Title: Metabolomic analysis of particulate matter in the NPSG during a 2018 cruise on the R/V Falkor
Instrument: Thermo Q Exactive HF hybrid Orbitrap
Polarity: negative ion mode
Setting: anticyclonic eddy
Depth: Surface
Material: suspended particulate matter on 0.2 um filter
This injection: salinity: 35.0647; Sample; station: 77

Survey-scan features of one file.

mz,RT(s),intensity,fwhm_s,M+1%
357.192,363,1.2e5,5,-
96.969,363,1.0e5,6,-
161.081,364,6.6e5,283,-
172.957,364,5.1e5,122,-
61.005,364,2.0e5,25,-
61.017,364,1.9e5,5,-
61.010,364,1.7e5,7,-
135.944,365,4.1e5,107,-
60.957,365,2.9e5,20,-
311.169,365,1.3e5,18,-
71.013,365,1.1e5,12,-
153.091,365,8.6e4,5,-
60.984,366,6.9e5,4,-
82.040,366,5.1e5,8,-
68.013,366,5.0e5,7,-
163.062,366,3.1e5,14,-
133.051,366,2.8e5,14,-
122.035,366,2.7e5,19,-
172.062,366,1.6e5,9,-
125.035,366,1.5e5,9,-
183.066,366,8.5e4,5,-
285.135,367,1.4e5,25,-
168.004,367,2.1e5,20,-
111.019,367,1.5e5,9,-
562.874,367,1.2e5,17,-
205.108,367,1.0e5,17,-
114.935,368,6.1e5,17,-
103.039,368,1.7e5,36,-
60.974,369,1.8e5,13,-
255.087,369,1.2e5,12,-
336.328,369,1.1e5,12,-
122.060,369,9.2e4,25,-
60.869,370,4.7e5,17,-
99.019,370,1.8e5,17,-
194.905,370,1.8e5,54,-
200.173,371,1.0e5,10,-
91.021,372,2.8e5,59,-
249.098,372,1.7e5,93,-
154.086,372,9.9e4,8,-
349.187,373,1.1e5,5,-
287.114,374,1.8e5,24,-
117.018,374,1.1e5,34,-
359.171,374,9.9e4,6,-
115.003,375,1.3e5,12,-
96.969,375,1.3e5,6,-
151.062,375,1.2e5,9,-
471.943,375,1.1e5,7,-
170.996,375,1.0e5,12,-
136.039,376,1.4e5,16,-
100.039,376,1.3e5,14,-
183.066,376,1.2e5,17,-
321.156,376,1.1e5,5,-
60.016,377,1.5e5,7,-
135.970,377,5.1e5,63,-
78.918,377,1.3e5,23,-
123.044,377,1.1e5,25,-
216.088,377,9.4e4,6,-
311.169,378,1.6e5,48,-
199.133,378,1.3e5,47,-
156.942,378,1.2e5,5,-
130.040,379,4.2e5,6,-
171.067,379,4.0e5,5,-
131.035,379,3.7e5,7,-
118.040,379,3.5e5,5,-
97.065,379,2.9e5,71,-
90.009,379,1.9e5,9,-
144.056,379,1.1e5,13,-
120.056,380,4.2e5,11,-
147.066,380,1.9e5,8,-
217.071,380,1.9e5,36,-
75.993,381,3.8e5,42,-
263.114,381,2.9e5,27,-
60.974,381,2.1e5,12,-
293.124,381,1.1e5,14,-
166.050,382,1.1e5,28,-
363.166,382,1.0e5,14,-
169.086,383,1.7e5,10,-
60.979,383,1.5e5,7,-
60.869,384,4.3e5,7,-
63.999,384,1.3e5,5,-
225.113,385,1.0e5,11,-
61.017,386,4.2e5,5,-
307.140,387,2.9e5,27,-
227.330,387,2.0e5,35,-
146.071,387,1.5e5,8,-
203.056,387,1.4e5,23,-
391.198,388,1.8e5,19,-
60.974,388,1.6e5,6,-
215.165,388,1.2e5,5,-
301.166,388,1.1e5,8,-
99.044,389,3.5e5,75,-
117.055,389,1.8e5,60,-
180.957,389,1.6e5,9,-
114.935,390,5.2e5,40,-
65.997,391,3.1e5,18,-
299.150,391,1.1e5,7,-
78.918,391,1.0e5,5,-
349.187,391,9.5e4,10,-
277.166,392,9.9e4,10,-
61.017,393,6.8e5,11,-
60.869,394,7.0e5,10,-
293.176,394,1.6e5,45,-
239.140,394,1.2e5,12,-
150.055,394,9.9e4,11,-
87.008,395,5.9e5,196,-
136.051,395,4.8e5,4,-
82.040,395,4.6e5,5,-
65.013,395,4.6e5,7,-
92.024,395,4.4e5,8,-
68.013,395,4.4e5,6,-
111.019,395,2.4e5,15,-
111.055,395,2.2e5,9,-
110.035,395,2.0e5,17,-
138.066,395,1.9e5,51,-
137.035,395,1.8e5,34,-
60.974,395,1.8e5,11,-
99.019,395,1.8e5,11,-
96.008,395,1.6e5,16,-
97.040,395,1.3e5,5,-
261.135,395,1.1e5,8,-
105.935,395,1.1e5,20,-
125.035,395,9.6e4,5,-
82.029,396,3.9e5,5,-
131.035,396,2.9e5,8,-
107.024,396,2.1e5,13,-
61.009,396,1.7e5,25,-
162.066,396,1.6e5,12,-
125.060,396,1.2e5,9,-
119.034,397,1.3e5,18,-
227.328,397,1.8e5,7,-
124.998,398,1.3e5,24,-
205.159,398,1.2e5,11,-
60.869,400,6.4e5,5,-
133.015,401,8.5e4,4,-
199.097,402,1.4e5,31,-
136.012,402,1.2e5,7,-
96.984,403,8.5e4,16,-
171.067,404,7.0e5,4,-
157.051,404,6.9e5,4,-
148.051,404,6.1e5,4,-
105.045,404,5.7e5,4,-
121.051,404,5.6e5,4,-
134.035,404,4.6e5,5,-
147.067,404,3.9e5,6,-
186.078,404,3.8e5,5,-
122.035,404,3.7e5,4,-
133.051,404,3.4e5,5,-
189.077,404,3.3e5,14,-
175.061,404,3.2e5,60,-
162.067,404,3.2e5,5,-
191.092,404,1.8e5,11,-
96.056,404,1.5e5,13,-
96.969,404,1.4e5,6,-
143.034,404,1.3e5,8,-
225.113,404,1.1e5,14,-
227.332,405,1.7e5,11,-
115.003,405,1.4e5,8,-
60.957,406,2.7e5,29,-
60.975,406,1.3e5,8,-
99.019,406,1.3e5,5,-
185.118,406,9.6e4,12,-
83.049,406,1.7e5,74,-
60.016,406,1.7e5,24,-
127.075,406,1.3e5,37,-
331.176,406,1.1e5,10,-
194.905,407,1.5e5,9,-
123.901,408,2.5e5,51,-
247.082,408,1.3e5,31,-
169.086,408,1.2e5,30,-
243.087,408,1.1e5,10,-
60.974,410,2.0e5,18,-
363.166,410,1.0e5,11,-
61.027,411,3.0e5,77,-
103.039,411,1.9e5,73,-
278.133,411,1.4e5,9,-
125.899,411,1.4e5,26,-
562.874,411,1.4e5,20,-
108.019,412,1.6e5,11,-
125.060,412,9.9e4,17,-
165.018,413,2.2e5,66,-
391.198,413,1.4e5,9,-
261.098,413,1.3e5,29,-
61.017,414,5.4e5,5,-
99.019,415,1.3e5,10,-
80.964,416,6.3e5,27,-
61.027,416,2.5e5,9,-
303.145,416,1.3e5,24,-
245.139,416,1.2e5,22,-
171.067,417,3.5e5,6,-
60.016,417,1.4e5,15,-
144.056,417,1.4e5,7,-
125.035,417,1.3e5,6,-
203.056,417,1.3e5,27,-
91.029,418,6.9e5,13,-
82.029,418,5.2e5,6,-
163.062,418,3.8e5,5,-
81.045,418,3.7e5,4,-
118.040,418,3.4e5,4,-
186.078,418,3.0e5,25,-
187.061,418,2.8e5,43,-
